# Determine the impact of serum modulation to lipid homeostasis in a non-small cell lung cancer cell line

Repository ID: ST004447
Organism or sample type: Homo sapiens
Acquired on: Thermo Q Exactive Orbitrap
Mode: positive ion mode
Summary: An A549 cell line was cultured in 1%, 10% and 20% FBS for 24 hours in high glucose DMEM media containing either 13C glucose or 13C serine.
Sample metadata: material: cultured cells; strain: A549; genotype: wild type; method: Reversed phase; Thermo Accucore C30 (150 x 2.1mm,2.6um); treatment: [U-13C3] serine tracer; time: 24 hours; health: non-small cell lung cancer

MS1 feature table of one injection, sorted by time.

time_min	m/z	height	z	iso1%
29.51	556.297	1.0e5	-	-
29.54	321.314	9.0e4	-	-
29.56	778.743	5.9e5	1	61
29.57	610.595	1.1e5	-	-
29.61	311.164	1.1e5	-	-
29.61	1356.325	8.9e4	-	-
29.64	1378.325	1.3e5	1	52
29.64	1280.350	9.3e4	-	-
29.64	1023.928	9.1e4	1	65
29.67	315.195	2.5e5	-	-
29.67	549.415	1.0e5	-	-
29.68	1250.301	1.3e5	-	-
29.68	547.531	9.9e4	-	-
29.75	339.345	6.8e5	-	-
29.80	716.199	2.3e5	-	-
29.81	389.111	3.9e5	-	-
29.81	615.449	9.5e4	-	-
29.82	225.043	6.3e5	-	-
29.82	992.957	3.8e5	1	73
29.82	757.682	2.8e5	1	54
29.82	287.079	2.0e5	-	-
29.82	292.133	1.8e5	-	-
29.82	1131.314	1.3e5	-	-
29.82	253.195	1.1e5	-	-
29.82	804.488	1.0e5	-	-
29.83	369.351	6.8e5	1	30
29.84	780.211	2.2e5	-	-
29.85	417.228	5.5e5	-	-
29.86	665.460	1.1e5	-	-
29.87	1314.313	1.3e5	-	-
29.89	310.143	1.9e5	-	-
29.89	630.331	1.7e5	-	-
29.89	329.211	1.3e5	-	-
29.89	495.458	1.1e5	-	-
29.89	249.185	9.4e4	-	-
29.91	778.743	2.1e5	-	-
29.92	301.216	8.8e4	-	-
29.92	394.196	1.2e5	-	-
29.96	491.374	9.1e4	-	-
29.97	391.284	8.8e4	-	-
30.02	299.061	5.6e5	-	-
30.09	538.509	1.2e5	-	-
30.09	336.326	1.0e5	-	-
30.12	223.096	2.1e5	-	-
30.12	313.179	1.2e5	-	-
30.12	446.119	9.8e4	-	-
30.13	554.176	7.4e5	-	-
30.17	271.169	4.6e5	-	-
30.17	299.079	1.0e5	-	-
30.18	602.589	1.5e5	-	-
30.21	498.469	1.0e5	-	-
30.22	652.187	1.6e5	-	-
30.22	316.227	8.9e4	-	-
30.23	523.489	9.2e4	-	-
30.23	588.176	1.1e5	-	-
30.25	236.113	7.1e5	-	-
30.28	369.351	9.1e4	-	-
30.28	1073.018	9.1e4	1	86
30.31	380.241	2.0e5	-	-
30.31	249.133	1.8e5	-	-
30.31	297.184	1.2e5	-	-
30.32	481.443	3.3e5	-	-
30.32	266.159	3.2e5	-	-
30.32	332.119	1.6e5	-	-
30.32	285.148	9.5e4	-	-
30.32	763.415	8.9e4	-	-
30.35	766.743	1.6e5	1	55
30.37	227.022	1.6e5	-	-
30.38	463.130	2.9e5	1	24
30.38	357.146	1.4e5	-	-
30.38	520.395	9.0e4	-	-
30.40	250.086	3.0e5	-	-
30.41	285.184	2.5e5	-	-
30.41	285.100	2.3e5	-	-
30.42	908.235	1.4e5	-	-
30.42	299.164	1.1e5	-	-
30.43	338.144	1.9e5	-	-
30.43	572.307	8.9e4	-	-
30.45	425.310	9.4e4	-	-
30.52	313.273	8.8e4	-	-
30.53	1100.274	1.2e5	-	-
30.58	1047.004	1.0e5	1	86
30.59	271.205	1.7e5	-	-
30.60	299.200	2.2e5	-	-
30.62	1036.261	1.5e5	1	33
30.66	539.522	1.9e5	-	-
30.67	594.601	8.7e4	-	-
30.68	1186.288	1.1e5	-	-
30.69	509.475	4.2e5	-	-
30.69	355.368	1.4e5	-	-
30.69	588.353	1.2e5	-	-
30.70	268.263	9.6e4	-	-
30.74	283.169	1.2e5	-	-
30.81	511.490	2.7e5	-	-
30.88	371.162	1.6e5	-	-
30.88	1354.369	8.8e4	-	-
30.90	785.714	2.3e5	1	55
30.91	369.351	3.5e5	1	37
30.92	499.366	9.4e4	-	-
30.94	1350.371	1.0e5	-	-
